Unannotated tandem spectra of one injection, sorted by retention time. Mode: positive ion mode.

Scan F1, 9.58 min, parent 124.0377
80.0475 : 3; 83.0568 : 1; 90.9465 : 1
94.8936 : 1; 100.9391 : 1; 113.9621 : 1
115.9636 : 2; 116.9689 : 1; 124.0376 : 100

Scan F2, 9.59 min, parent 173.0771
98.0367 : 7; 113.9640 : 6; 131.9301 : 17
132.8834 : 4; 144.0401 : 10; 149.9376 : 8
149.9573 : 6; 150.9635 : 8; 151.9401 : 3
153.0059 : 9; 153.9577 : 6; 155.9723 : 12
156.1003 : 5; 156.8781 : 5; 173.0768 : 100

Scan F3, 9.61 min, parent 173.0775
125.9661 : 7; 130.0556 : 14; 131.9283 : 12
131.9795 : 11; 132.0974 : 3; 132.9538 : 8
133.9273 : 7; 149.9421 : 19; 150.9383 : 7
151.0392 : 13; 151.9377 : 8; 154.9726 : 6
154.9932 : 5; 155.9780 : 3; 158.9321 : 7
173.0752 : 100

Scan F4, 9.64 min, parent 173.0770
90.8998 : 4; 117.1004 : 6; 131.0590 : 6
131.9287 : 5; 132.8849 : 5; 133.9288 : 24
134.0789 : 4; 148.9645 : 5; 149.9445 : 6
150.0140 : 6; 150.9651 : 5; 154.9627 : 5
155.9635 : 5; 159.9529 : 4; 173.0780 : 100

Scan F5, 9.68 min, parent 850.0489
167.0831 : 6; 184.0740 : 24; 186.0752 : 5
243.9376 : 9; 245.9402 : 5; 248.9181 : 5
252.1522 : 7; 285.2534 : 7; 285.9674 : 5
322.3057 : 6; 341.2928 : 5; 353.0825 : 5
414.7085 : 6; 483.9390 : 7; 549.4858 : 5
577.5201 : 7; 703.1265 : 7; 725.5017 : 7
727.9067 : 6; 744.4940 : 6; 789.9638 : 6
808.0000 : 100; 808.9985 : 16; 809.9976 : 6
834.8701 : 5; 846.5090 : 6; 848.3846 : 6
850.0579 : 24

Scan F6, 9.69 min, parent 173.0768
95.0858 : 8; 125.9634 : 7; 126.9688 : 13
127.0347 : 8; 130.0551 : 7; 130.9396 : 6
131.9206 : 7; 131.9487 : 8; 134.0633 : 6
142.9498 : 21; 149.9598 : 7; 150.9682 : 10
154.9630 : 9; 157.9709 : 7; 158.0107 : 6
173.0780 : 100

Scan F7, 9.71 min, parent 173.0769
131.9682 : 9; 132.8879 : 6; 132.9537 : 23
133.0700 : 4; 133.1144 : 5; 153.9584 : 9
163.9660 : 8; 173.0770 : 100

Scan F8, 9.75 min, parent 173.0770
90.9466 : 6; 130.0573 : 11; 130.9908 : 7
132.0977 : 5; 132.9567 : 14; 133.9261 : 4
137.9643 : 7; 142.9541 : 6; 149.9566 : 5
155.9777 : 7; 157.9717 : 4; 162.0316 : 7
167.9476 : 7; 173.0766 : 100

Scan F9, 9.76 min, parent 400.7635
113.0980 : 21; 162.9778 : 15; 184.0725 : 100
186.9950 : 14; 189.9915 : 17; 194.0961 : 15
253.1888 : 19; 256.0066 : 33; 264.2691 : 22
270.0235 : 17; 273.0239 : 17; 294.1616 : 15
295.1990 : 29; 326.1417 : 18; 339.2115 : 17
357.2257 : 18; 371.2399 : 23; 372.2643 : 21
373.8226 : 16; 378.7436 : 38; 379.2561 : 46
380.2542 : 39; 380.7523 : 20; 381.2692 : 17
389.2575 : 98; 390.2648 : 28; 390.7076 : 19
390.7559 : 33

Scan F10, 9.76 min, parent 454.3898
85.0263 : 32; 95.0834 : 14; 96.0888 : 13
118.9198 : 12; 163.0154 : 11; 184.0719 : 13
211.1898 : 13; 219.0610 : 11; 227.0708 : 12
237.9952 : 12; 249.2561 : 10; 251.9549 : 12
259.9894 : 14; 307.1509 : 13; 320.0286 : 12
321.9192 : 13; 325.0246 : 14; 362.2780 : 15
395.3068 : 18; 410.9950 : 12; 414.7928 : 10
422.3154 : 15; 422.7539 : 12; 423.2237 : 13
426.8279 : 11; 443.2142 : 17; 452.3956 : 17
454.3884 : 100

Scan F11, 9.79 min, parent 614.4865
89.0601 : 30; 97.0992 : 8; 133.0846 : 48
134.0857 : 15; 163.1405 : 7; 177.1102 : 20
188.0889 : 9; 212.9369 : 6; 219.1417 : 6
221.1455 : 8; 284.2614 : 11; 312.8067 : 7
383.2250 : 11; 384.0489 : 10; 394.1952 : 6
413.2146 : 7; 413.2824 : 8; 415.0188 : 7
415.2089 : 7; 415.2524 : 17; 447.1529 : 9
461.0776 : 7; 493.5116 : 11; 499.3233 : 9
597.4537 : 16; 599.1752 : 6; 611.3471 : 7
614.4782 : 100

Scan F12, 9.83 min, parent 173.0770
130.9517 : 15; 131.9498 : 9; 131.9999 : 10
132.9541 : 9; 137.0969 : 8; 137.9669 : 6
140.0383 : 11; 150.0112 : 10; 150.9747 : 13
156.1014 : 8; 173.0770 : 100

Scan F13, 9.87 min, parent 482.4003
89.0585 : 15; 117.9583 : 10; 133.0842 : 25
158.0161 : 10; 176.9911 : 10; 177.0923 : 11
217.1223 : 14; 229.0220 : 12; 254.1012 : 10
274.8586 : 11; 283.1768 : 100; 284.1793 : 12
295.6886 : 16; 316.9889 : 13; 325.0804 : 14
343.1475 : 12; 352.1563 : 10; 371.2816 : 12
379.0421 : 11; 404.7747 : 13; 437.2732 : 11
444.1307 : 12; 465.3804 : 14; 470.1462 : 11
476.2369 : 10; 480.2587 : 10; 480.3629 : 30
482.4071 : 35

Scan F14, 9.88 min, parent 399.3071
88.0396 : 3; 158.9815 : 2; 184.0713 : 11
198.9581 : 3; 212.0347 : 3; 226.0850 : 3
252.0823 : 2; 254.1160 : 3; 264.1154 : 2
313.2005 : 4; 319.1883 : 3; 321.2031 : 3
322.1429 : 2; 341.1949 : 3; 370.2492 : 4
371.2505 : 8; 371.7470 : 2; 372.2613 : 3
379.2630 : 3; 379.3281 : 3; 380.2552 : 9
380.7517 : 3; 388.2580 : 4; 389.2545 : 10
389.7547 : 3; 390.2550 : 3; 397.3221 : 3
399.3059 : 100

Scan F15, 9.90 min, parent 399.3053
117.9562 : 4; 133.9494 : 4; 135.1089 : 4
162.9485 : 5; 166.9127 : 6; 173.0135 : 4
184.0715 : 18; 191.0459 : 4; 262.1104 : 4
263.2433 : 4; 331.2124 : 4; 338.9952 : 4
371.2539 : 6; 371.7484 : 7; 374.2372 : 4
376.7516 : 4; 379.2389 : 6; 379.7627 : 4
380.3103 : 5; 380.7066 : 4; 380.7550 : 8
381.2519 : 4; 382.7723 : 4; 388.2493 : 5
389.2558 : 24; 389.7653 : 10; 390.2573 : 9
399.3069 : 100

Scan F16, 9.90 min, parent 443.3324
81.0539 : 6; 126.0721 : 6; 155.0134 : 7
192.9137 : 8; 203.0181 : 7; 227.8992 : 9
247.2460 : 6; 261.0057 : 7; 295.9160 : 7
299.1453 : 9; 337.1547 : 6; 337.2104 : 10
339.1832 : 11; 339.2191 : 8; 340.7777 : 8
357.2246 : 6; 362.2663 : 8; 380.7748 : 8
399.7678 : 12; 413.2552 : 6; 420.7140 : 8
421.3199 : 12; 422.2797 : 8; 425.8242 : 15
426.3121 : 6; 427.3681 : 7; 430.7294 : 7
443.3349 : 100

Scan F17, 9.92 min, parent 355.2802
120.9748 : 14; 121.0656 : 18; 123.1138 : 18
130.0322 : 14; 184.0752 : 23; 186.9460 : 21
205.0758 : 13; 285.9258 : 14; 308.8949 : 11
311.2501 : 19; 313.2982 : 20; 331.3068 : 10
332.8069 : 14; 334.6972 : 9; 349.3136 : 14
355.2808 : 100

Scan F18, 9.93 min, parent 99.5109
77.9977 : 48; 87.0012 : 62; 88.0029 : 90
92.9499 : 37; 96.0117 : 52; 97.0061 : 100

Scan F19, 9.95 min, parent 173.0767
113.9612 : 7; 128.9823 : 11; 129.9920 : 10
131.9242 : 18; 132.9270 : 10; 132.9538 : 10
133.9237 : 17; 150.9681 : 12; 155.9755 : 13
165.9267 : 14; 169.9502 : 9; 173.0757 : 100

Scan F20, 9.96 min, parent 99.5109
77.9987 : 34; 78.9825 : 27; 78.9994 : 36
82.9950 : 29; 87.0040 : 81; 88.0009 : 84
88.0595 : 27; 89.0009 : 55; 97.0073 : 100

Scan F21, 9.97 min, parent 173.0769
84.9369 : 6; 130.0580 : 6; 131.0130 : 11
131.9283 : 18; 132.9549 : 9; 133.9274 : 10
149.9608 : 7; 151.9375 : 6; 153.9647 : 10
154.0806 : 8; 155.9733 : 16; 167.9956 : 5
173.0763 : 100

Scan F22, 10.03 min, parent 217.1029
127.0725 : 5; 133.9319 : 10; 135.9287 : 6
174.9579 : 13; 176.9648 : 5; 200.1173 : 5
217.1041 : 100

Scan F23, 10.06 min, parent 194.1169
135.0433 : 25; 136.0438 : 7; 162.0031 : 11
188.9674 : 5; 194.1150 : 100

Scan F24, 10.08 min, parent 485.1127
83.0852 : 11; 122.9316 : 10; 136.9322 : 12
184.0707 : 17; 194.9407 : 9; 197.0917 : 17
217.0454 : 11; 223.0613 : 12; 225.0602 : 15
269.9595 : 11; 276.0414 : 15; 288.8099 : 12
289.9246 : 10; 316.9996 : 11; 335.0078 : 10
343.2404 : 15; 373.0935 : 23; 373.6900 : 12
426.7087 : 11; 433.8224 : 9; 439.2273 : 17
444.7428 : 11; 445.2614 : 11; 455.7225 : 11
458.8047 : 11; 465.7440 : 12; 481.9310 : 11
485.1096 : 100

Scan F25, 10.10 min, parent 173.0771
125.9622 : 9; 128.0998 : 10; 130.0622 : 9
132.9566 : 8; 133.9273 : 24; 134.9592 : 9
140.9477 : 7; 141.9938 : 11; 144.9407 : 5
148.9355 : 9; 149.9622 : 15; 149.9829 : 11
150.9611 : 9; 151.9407 : 11; 151.9630 : 8
155.9755 : 13; 156.8880 : 7; 173.0779 : 100

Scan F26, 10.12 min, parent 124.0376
94.8899 : 3; 99.9460 : 3; 106.0277 : 2
113.9654 : 3; 115.9376 : 2; 115.9713 : 4
124.0374 : 100

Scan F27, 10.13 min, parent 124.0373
83.0596 : 2; 100.9422 : 1; 113.9586 : 2
115.9611 : 9; 124.0372 : 100

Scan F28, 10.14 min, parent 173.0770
102.9460 : 4; 130.0609 : 15; 130.9594 : 9
131.9267 : 8; 132.9259 : 10; 148.0848 : 8
150.9669 : 9; 159.9463 : 9; 173.0761 : 100

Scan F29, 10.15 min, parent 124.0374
88.0187 : 2; 97.0718 : 1; 99.9450 : 2
113.9577 : 3; 115.9623 : 2; 116.9680 : 1
124.0376 : 100

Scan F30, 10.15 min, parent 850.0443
86.0969 : 7; 159.1152 : 8; 184.0769 : 38
239.9535 : 7; 248.9185 : 8; 256.9460 : 8
282.2801 : 7; 305.9777 : 12; 319.9349 : 17
382.1417 : 8; 415.7223 : 7; 427.7026 : 7
443.2538 : 7; 474.3184 : 7; 543.9557 : 13
552.0132 : 8; 563.9841 : 8; 577.5266 : 14
605.5622 : 8; 675.9858 : 10; 679.8397 : 7
682.4797 : 7; 685.3599 : 7; 808.0019 : 100
808.9865 : 16; 835.0289 : 10; 846.5912 : 7
850.0443 : 47

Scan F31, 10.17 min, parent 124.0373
80.0470 : 2; 90.9460 : 2; 116.9676 : 1
124.0376 : 100

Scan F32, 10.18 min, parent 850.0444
86.0940 : 6; 184.0739 : 30; 186.0778 : 7
203.1152 : 5; 229.1091 : 5; 234.9603 : 6
274.0842 : 7; 275.1255 : 6; 281.1844 : 6
303.9865 : 6; 309.1696 : 7; 385.2791 : 12
424.8508 : 5; 436.9619 : 5; 472.3821 : 5
518.8365 : 5; 563.9593 : 6; 577.5154 : 7
589.4838 : 5; 600.4670 : 5; 651.4053 : 6
667.4911 : 7; 785.9316 : 7; 808.0024 : 100
808.0950 : 6; 809.0074 : 19; 846.6050 : 6
850.0399 : 34

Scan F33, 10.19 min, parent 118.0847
76.9322 : 4; 118.0858 : 100

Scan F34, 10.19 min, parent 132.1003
78.9971 : 10; 85.9483 : 7; 86.0944 : 100
87.0420 : 7; 97.0086 : 9; 110.9857 : 8
111.0188 : 14; 118.8942 : 4; 120.9731 : 4
125.9602 : 6; 132.1002 : 44

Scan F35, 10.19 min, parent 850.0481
184.0721 : 43; 235.9996 : 9; 253.9694 : 7
254.8668 : 7; 265.2811 : 6; 339.1014 : 6
339.2921 : 10; 354.3031 : 7; 360.1790 : 6
381.3673 : 9; 432.1466 : 9; 441.2220 : 6
569.8845 : 12; 572.5244 : 9; 573.4740 : 8
576.5005 : 8; 655.9793 : 9; 675.9736 : 14
719.3608 : 7; 725.6138 : 6; 807.9410 : 8
808.0048 : 100; 808.5425 : 9; 808.9926 : 13
846.5500 : 7; 847.5419 : 7; 848.5466 : 8
850.0526 : 37

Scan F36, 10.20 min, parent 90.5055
82.9957 : 20; 83.9739 : 12; 87.0031 : 49
88.0034 : 100; 88.0247 : 13

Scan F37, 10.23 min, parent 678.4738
117.9900 : 3; 121.1009 : 3; 125.0004 : 5
139.0287 : 3; 144.0665 : 3; 155.1018 : 2
184.0720 : 100; 185.0735 : 9; 237.2218 : 3
253.1435 : 3; 282.9532 : 2; 285.9789 : 4
312.9195 : 3; 385.0817 : 4; 391.8235 : 2
477.1742 : 3; 483.2471 : 3; 486.4535 : 2
495.3748 : 3; 509.2946 : 3; 512.2454 : 2
578.4432 : 2; 593.9346 : 2; 609.8693 : 3
641.9408 : 3; 662.4003 : 2; 676.5399 : 2
678.4780 : 66

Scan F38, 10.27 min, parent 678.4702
117.0857 : 2; 125.0014 : 9; 143.1021 : 3
166.0622 : 2; 177.1637 : 2; 184.0714 : 100
185.0741 : 6; 315.0642 : 2; 344.2056 : 4
347.7702 : 2; 353.2770 : 6; 370.8374 : 2
420.7079 : 2; 505.8006 : 2; 521.1004 : 3
523.2269 : 2; 535.3901 : 3; 548.2834 : 3
560.4179 : 3; 579.1631 : 3; 605.5540 : 2
622.3283 : 4; 629.4617 : 3; 660.2568 : 3
660.7573 : 3; 676.3093 : 2; 676.4922 : 2
678.4746 : 81

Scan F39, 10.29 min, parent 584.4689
75.0439 : 19; 87.0421 : 29; 89.0557 : 22
114.9809 : 22; 133.0853 : 60; 137.0679 : 21
170.0778 : 25; 177.1121 : 75; 198.0169 : 19
371.2230 : 100; 371.7592 : 27; 372.2235 : 19
381.1562 : 26; 394.8705 : 21; 420.8084 : 18
421.2310 : 20; 501.9588 : 22; 510.9384 : 21
534.6350 : 22; 539.9410 : 20; 540.6589 : 21
542.3405 : 25; 547.7861 : 21; 558.4966 : 21
567.4443 : 50; 568.1091 : 26; 581.3422 : 45
582.3433 : 24

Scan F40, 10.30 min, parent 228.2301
81.0659 : 4; 119.9736 : 8; 140.9590 : 4
141.9823 : 5; 144.9739 : 4; 147.9537 : 4
148.0821 : 5; 162.9616 : 7; 177.0137 : 3
185.9880 : 3; 205.0183 : 7; 228.2301 : 100

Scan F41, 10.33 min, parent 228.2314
81.0693 : 3; 84.0813 : 3; 93.0508 : 2
98.9743 : 2; 108.0386 : 2; 115.9613 : 2
132.1329 : 4; 142.9678 : 1; 144.9890 : 2
145.9510 : 2; 158.0059 : 3; 159.9698 : 2
163.9360 : 2; 187.9792 : 2; 195.9801 : 3
205.0182 : 3; 210.2186 : 2; 221.1411 : 4
228.2307 : 100

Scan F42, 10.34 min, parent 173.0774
90.9749 : 10; 131.0663 : 11; 133.9162 : 6
149.9595 : 11; 154.0834 : 8; 158.9357 : 9
167.9646 : 10; 173.0757 : 100

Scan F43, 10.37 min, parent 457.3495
109.1011 : 5; 111.1078 : 5; 136.9289 : 5
141.1451 : 5; 169.9909 : 6; 174.9902 : 8
192.9495 : 4; 203.1063 : 6; 238.7863 : 4
245.9190 : 4; 257.9491 : 6; 259.9866 : 6
290.9223 : 6; 335.8326 : 5; 352.7971 : 4
359.7003 : 4; 394.2135 : 6; 396.9151 : 5
398.7164 : 7; 412.8512 : 6; 416.2526 : 6
419.2499 : 6; 426.2968 : 5; 435.2280 : 7
435.2960 : 6; 435.7983 : 7; 438.7404 : 6
457.3474 : 100

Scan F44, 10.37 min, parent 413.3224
129.0893 : 4; 177.1263 : 4; 207.0743 : 4
216.9749 : 4; 219.0155 : 3; 252.1429 : 4
253.1387 : 4; 312.1233 : 4; 319.1852 : 3
337.2036 : 13; 338.1750 : 4; 341.1807 : 3
362.2010 : 4; 362.2553 : 4; 371.2664 : 20
371.7339 : 4; 371.7602 : 5; 371.8097 : 3
375.8658 : 8; 377.7003 : 4; 384.2726 : 4
389.7155 : 5; 392.7650 : 3; 401.2983 : 4
410.7530 : 4; 411.2766 : 4; 411.4407 : 3
413.3192 : 100

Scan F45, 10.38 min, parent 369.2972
124.0729 : 3; 158.9884 : 3; 162.9009 : 4
182.9790 : 6; 185.0784 : 6; 194.9984 : 5
210.9170 : 3; 227.1233 : 3; 234.9486 : 5
240.0276 : 3; 240.8229 : 5; 242.9360 : 8
260.9912 : 6; 264.2657 : 6; 286.9503 : 3
287.8069 : 4; 289.8929 : 4; 309.1343 : 3
310.7498 : 4; 321.2042 : 4; 321.9214 : 6
322.1797 : 5; 350.3150 : 4; 351.2469 : 4
354.3009 : 5; 354.4291 : 3; 367.3276 : 4
369.2977 : 100

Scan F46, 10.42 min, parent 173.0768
83.9274 : 5; 125.9607 : 9; 130.9380 : 14
148.9751 : 9; 149.9390 : 10; 173.0763 : 100

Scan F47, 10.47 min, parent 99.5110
77.9998 : 30; 80.0057 : 32; 83.9988 : 28
84.9934 : 23; 87.0091 : 17; 88.0019 : 48
88.0477 : 9; 92.9451 : 23; 92.9968 : 29
97.0079 : 100; 98.0081 : 42

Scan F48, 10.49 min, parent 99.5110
77.9954 : 25; 83.9989 : 21; 88.0031 : 78
96.0048 : 25; 97.0074 : 100; 98.0051 : 22

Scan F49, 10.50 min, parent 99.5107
86.0027 : 28; 88.0036 : 100; 88.0991 : 38
91.0016 : 33; 93.0020 : 31; 97.0098 : 77

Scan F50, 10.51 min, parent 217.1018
133.9314 : 11; 134.9276 : 8; 135.9170 : 8
151.9426 : 7; 152.9697 : 8; 174.9506 : 5
176.9481 : 13; 192.9690 : 10; 194.9840 : 4
217.1014 : 100

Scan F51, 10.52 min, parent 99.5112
74.9357 : 14; 88.0028 : 65; 97.0097 : 100

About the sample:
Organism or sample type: Mus musculus
Mass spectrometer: maXis
Health: autism spectrum disorder model
Study: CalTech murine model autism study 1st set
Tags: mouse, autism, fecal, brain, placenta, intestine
